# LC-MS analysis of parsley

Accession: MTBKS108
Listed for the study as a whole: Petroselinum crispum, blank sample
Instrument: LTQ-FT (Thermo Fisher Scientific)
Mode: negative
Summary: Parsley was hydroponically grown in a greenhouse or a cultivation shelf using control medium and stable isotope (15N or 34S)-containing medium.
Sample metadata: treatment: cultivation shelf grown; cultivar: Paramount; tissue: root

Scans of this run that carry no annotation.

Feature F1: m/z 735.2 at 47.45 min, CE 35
    mz[269.1]=17
    mz[545.2]=26
    mz[563.2]=100
    mz[657.3]=4
    mz[717.3]=15

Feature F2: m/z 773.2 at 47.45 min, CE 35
    mz[254.9]=19
    mz[270.3]=34
    mz[340.0]=22
    mz[350.0]=27
    mz[359.2]=16
    mz[379.1]=65
    mz[383.4]=57
    mz[403.3]=44
    mz[419.9]=23
    mz[431.4]=22
    mz[435.3]=22
    mz[443.3]=27
    mz[498.4]=16
    mz[537.1]=32
    mz[546.5]=19
    mz[566.5]=42
    mz[577.1]=35
    mz[578.3]=25
    mz[597.6]=20
    mz[613.2]=35
    mz[624.4]=23
    mz[648.6]=29
    mz[682.6]=42
    mz[685.6]=64
    mz[687.4]=19
    mz[688.2]=36
    mz[699.5]=33
    mz[713.2]=21
    mz[714.3]=36
    mz[725.0]=29
    mz[729.4]=22
    mz[730.3]=69
    mz[752.5]=15
    mz[754.5]=57
    mz[755.4]=100
    mz[756.4]=61

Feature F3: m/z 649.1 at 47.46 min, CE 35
    mz[251.0]=10
    mz[270.8]=8
    mz[287.1]=12
    mz[290.1]=15
    mz[305.3]=23
    mz[311.2]=17
    mz[313.1]=14
    mz[317.3]=13
    mz[339.2]=6
    mz[399.6]=59
    mz[400.3]=9
    mz[424.2]=67
    mz[443.4]=7
    mz[457.5]=12
    mz[475.4]=34
    mz[505.3]=23
    mz[521.4]=6
    mz[561.4]=100
    mz[562.3]=30
    mz[565.3]=44
    mz[578.3]=11
    mz[579.4]=61
    mz[589.1]=78
    mz[591.6]=12
    mz[607.3]=36
    mz[629.4]=75
    mz[633.4]=38

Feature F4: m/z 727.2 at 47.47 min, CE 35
    mz[369.2]=5
    mz[385.3]=6
    mz[473.2]=5
    mz[517.3]=11
    mz[521.4]=7
    mz[535.4]=15
    mz[547.3]=28
    mz[549.4]=5
    mz[550.4]=19
    mz[564.5]=8
    mz[565.3]=100
    mz[574.0]=5
    mz[607.3]=41
    mz[619.3]=7
    mz[649.4]=6
    mz[652.5]=4
    mz[690.8]=9
    mz[697.4]=13
    mz[708.5]=26
    mz[709.3]=18

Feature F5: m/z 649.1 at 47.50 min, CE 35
    mz[605.4]=13
    mz[606.7]=9
    mz[607.4]=100

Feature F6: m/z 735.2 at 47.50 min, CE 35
    mz[269.1]=17
    mz[545.3]=26
    mz[563.2]=100
    mz[717.3]=13

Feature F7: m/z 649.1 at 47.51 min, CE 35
    mz[214.3]=80
    mz[240.9]=34
    mz[317.3]=55
    mz[323.3]=16
    mz[380.3]=26
    mz[427.2]=51
    mz[451.8]=41
    mz[473.5]=58
    mz[521.0]=28
    mz[543.4]=26
    mz[547.6]=36
    mz[606.5]=100
    mz[620.4]=84
    mz[622.3]=23
    mz[632.6]=24

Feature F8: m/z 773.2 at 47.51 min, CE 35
    mz[270.7]=7
    mz[281.0]=6
    mz[311.0]=15
    mz[342.0]=12
    mz[356.1]=6
    mz[360.3]=10
    mz[418.1]=8
    mz[426.4]=10
    mz[448.4]=7
    mz[497.4]=10
    mz[524.2]=10
    mz[533.6]=25
    mz[558.0]=6
    mz[568.0]=8
    mz[576.3]=16
    mz[605.3]=39
    mz[609.2]=28
    mz[613.3]=7
    mz[634.3]=20
    mz[642.1]=10
    mz[645.5]=16
    mz[671.1]=8
    mz[688.2]=100
    mz[693.6]=16
    mz[702.3]=23
    mz[711.0]=17
    mz[714.4]=25
    mz[727.4]=28
    mz[728.3]=36
    mz[729.5]=60
    mz[730.3]=74
    mz[732.5]=6
    mz[738.1]=18
    mz[741.7]=18
    mz[743.3]=34
    mz[754.3]=11

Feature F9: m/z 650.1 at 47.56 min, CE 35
    mz[328.3]=36
    mz[414.4]=20
    mz[425.5]=45
    mz[474.3]=36
    mz[517.6]=53
    mz[521.2]=30
    mz[605.4]=19
    mz[631.6]=100

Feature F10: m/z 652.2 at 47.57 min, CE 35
    mz[417.4]=7
    mz[586.8]=5
    mz[605.2]=5
    mz[606.7]=32
    mz[607.4]=100
    mz[608.3]=42
    mz[629.4]=8
    mz[633.5]=7
    mz[634.5]=6

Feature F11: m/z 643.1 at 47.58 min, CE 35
    mz[269.1]=7
    mz[373.1]=100

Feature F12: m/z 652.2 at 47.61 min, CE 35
    mz[605.2]=12
    mz[607.2]=100
    mz[608.2]=8

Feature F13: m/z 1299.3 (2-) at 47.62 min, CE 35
    mz[777.0]=100

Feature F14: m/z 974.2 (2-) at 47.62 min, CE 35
    mz[269.2]=12
    mz[324.2]=9
    mz[369.3]=11
    mz[488.8]=6
    mz[497.3]=20
    mz[513.5]=25
    mz[563.5]=68
    mz[577.5]=19
    mz[580.2]=12
    mz[597.0]=33
    mz[605.0]=100
    mz[620.6]=8
    mz[644.3]=27
    mz[691.1]=17
    mz[799.4]=49
    mz[812.6]=55
    mz[834.6]=6
    mz[837.6]=24
    mz[844.8]=5
    mz[876.3]=28
    mz[886.0]=29
    mz[888.7]=15
    mz[909.1]=8
    mz[909.8]=11
    mz[938.7]=22
    mz[944.5]=8
    mz[954.2]=5
    mz[956.2]=5
    mz[957.5]=11
    mz[1211.0]=7
    mz[1298.8]=33
    mz[1546.7]=5

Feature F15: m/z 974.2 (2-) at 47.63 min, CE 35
    mz[415.2]=19
    mz[443.3]=15
    mz[467.4]=39
    mz[483.2]=56
    mz[494.6]=62
    mz[542.9]=15
    mz[593.4]=49
    mz[641.6]=52
    mz[700.4]=45
    mz[714.3]=86
    mz[746.5]=72
    mz[762.2]=9
    mz[763.0]=17
    mz[811.8]=100
    mz[812.9]=62
    mz[837.7]=71
    mz[852.4]=93
    mz[910.3]=21
    mz[953.8]=28
    mz[956.4]=92

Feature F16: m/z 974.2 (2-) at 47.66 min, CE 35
    mz[352.9]=10
    mz[375.6]=7
    mz[505.1]=50
    mz[531.5]=12
    mz[545.1]=49
    mz[561.6]=26
    mz[645.1]=35
    mz[714.1]=21
    mz[715.3]=18
    mz[734.0]=23
    mz[779.6]=8
    mz[794.8]=10
    mz[811.3]=24
    mz[812.4]=78
    mz[893.2]=47
    mz[911.1]=67
    mz[926.3]=58
    mz[930.3]=52
    mz[944.2]=100
    mz[955.7]=13

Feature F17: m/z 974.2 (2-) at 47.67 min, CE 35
    mz[467.3]=14
    mz[472.2]=25
    mz[533.6]=37
    mz[599.6]=21
    mz[623.5]=28
    mz[667.2]=31
    mz[760.2]=16
    mz[793.6]=18
    mz[811.5]=53
    mz[844.2]=14
    mz[857.4]=38
    mz[926.4]=30
    mz[930.6]=53
    mz[937.5]=41
    mz[943.5]=100

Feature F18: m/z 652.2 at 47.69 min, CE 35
    mz[417.3]=5
    mz[605.2]=14
    mz[606.3]=11
    mz[607.3]=100
    mz[608.4]=39

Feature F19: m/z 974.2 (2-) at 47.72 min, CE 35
    mz[471.4]=12
    mz[475.9]=33
    mz[553.9]=48
    mz[563.5]=51
    mz[605.1]=100
    mz[642.6]=16
    mz[686.2]=53
    mz[699.2]=60
    mz[811.2]=41
    mz[812.7]=13
    mz[828.5]=10
    mz[846.2]=30
    mz[869.6]=20
    mz[930.6]=27
    mz[942.2]=45
    mz[944.6]=55
    mz[957.4]=13
    mz[1299.3]=21

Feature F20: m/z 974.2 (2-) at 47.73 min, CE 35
    mz[307.3]=66
    mz[503.5]=24
    mz[666.4]=100
    mz[852.0]=86
    mz[955.8]=39

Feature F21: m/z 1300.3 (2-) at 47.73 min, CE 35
    mz[605.6]=61
    mz[649.7]=14
    mz[937.0]=65
    mz[1255.3]=100

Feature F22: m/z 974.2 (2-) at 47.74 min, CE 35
    mz[345.0]=4
    mz[492.1]=5
    mz[545.2]=7
    mz[563.2]=21
    mz[605.3]=100
    mz[606.3]=44
    mz[648.7]=8
    mz[650.0]=18
    mz[812.2]=9
    mz[813.1]=5
    mz[845.6]=13
    mz[853.4]=5
    mz[957.6]=19
    mz[1211.1]=4
    mz[1212.4]=7
    mz[1226.2]=6
    mz[1255.9]=5
    mz[1298.9]=60
    mz[1299.9]=69

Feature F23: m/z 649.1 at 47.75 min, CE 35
    mz[605.3]=100

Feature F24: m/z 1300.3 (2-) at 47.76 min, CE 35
    mz[605.4]=100
    mz[606.3]=18
    mz[969.5]=16
    mz[1092.2]=35
    mz[1113.5]=10
    mz[1254.6]=12

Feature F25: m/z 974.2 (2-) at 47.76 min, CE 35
    mz[546.4]=7
    mz[563.6]=9
    mz[564.2]=4
    mz[605.3]=100
    mz[606.3]=45
    mz[649.0]=9
    mz[707.8]=4
    mz[913.4]=7
    mz[930.4]=10
    mz[953.4]=7
    mz[1210.4]=6
    mz[1254.7]=19
    mz[1255.6]=9
    mz[1299.0]=59
    mz[1300.1]=79

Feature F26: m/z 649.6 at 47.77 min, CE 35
    mz[605.2]=100

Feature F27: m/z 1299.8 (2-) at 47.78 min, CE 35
    mz[605.4]=100
    mz[1255.5]=8

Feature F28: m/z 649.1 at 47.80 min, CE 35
    mz[605.3]=100

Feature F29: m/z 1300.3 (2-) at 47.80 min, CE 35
    mz[604.9]=100
    mz[605.6]=99
    mz[754.4]=56
    mz[1254.6]=97

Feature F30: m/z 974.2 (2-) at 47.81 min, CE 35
    mz[325.3]=6
    mz[605.3]=100
    mz[606.3]=26
    mz[648.6]=10
    mz[854.5]=4
    mz[956.7]=7
    mz[957.5]=7
    mz[1211.8]=5
    mz[1255.0]=9
    mz[1298.8]=30
    mz[1299.9]=42

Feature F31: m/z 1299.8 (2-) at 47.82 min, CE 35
    mz[605.3]=100
    mz[648.6]=6
    mz[1038.7]=11
    mz[1210.5]=28
    mz[1254.9]=8

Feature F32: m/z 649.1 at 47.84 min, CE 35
    mz[605.3]=100

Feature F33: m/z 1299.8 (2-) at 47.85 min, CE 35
    mz[605.2]=100
    mz[648.7]=4
    mz[1210.7]=25
    mz[1255.1]=28

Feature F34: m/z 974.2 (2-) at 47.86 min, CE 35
    mz[325.3]=100
    mz[360.7]=5
    mz[563.3]=15
    mz[605.2]=71
    mz[740.5]=10
    mz[809.4]=5
    mz[915.4]=5
    mz[943.5]=8
    mz[1300.3]=5

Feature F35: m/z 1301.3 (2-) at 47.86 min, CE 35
    mz[605.4]=100
    mz[606.2]=77
    mz[648.2]=7
    mz[649.2]=8
    mz[650.2]=27
    mz[1211.9]=30
    mz[1213.5]=7
    mz[1255.7]=9
    mz[1278.6]=42
    mz[1279.3]=34

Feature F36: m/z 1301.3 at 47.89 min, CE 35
    mz[605.2]=100
    mz[606.3]=89
    mz[648.8]=8
    mz[649.9]=7
    mz[1211.8]=17
    mz[1255.9]=18

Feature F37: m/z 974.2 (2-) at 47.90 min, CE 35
    mz[325.3]=43
    mz[605.3]=100
    mz[606.5]=5
    mz[618.7]=14
    mz[633.8]=13
    mz[747.6]=7
    mz[910.5]=27

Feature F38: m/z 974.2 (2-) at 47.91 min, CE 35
    mz[325.4]=100
    mz[431.0]=33
    mz[463.3]=43
    mz[605.5]=57
    mz[721.1]=26
    mz[844.3]=69
    mz[914.4]=83
    mz[945.1]=30

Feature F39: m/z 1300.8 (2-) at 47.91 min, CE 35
    mz[605.3]=68
    mz[606.2]=100
    mz[648.9]=13
    mz[649.8]=10
    mz[1211.9]=14
    mz[1255.9]=33

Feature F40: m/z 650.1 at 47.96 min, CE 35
    mz[605.2]=15
    mz[606.3]=100
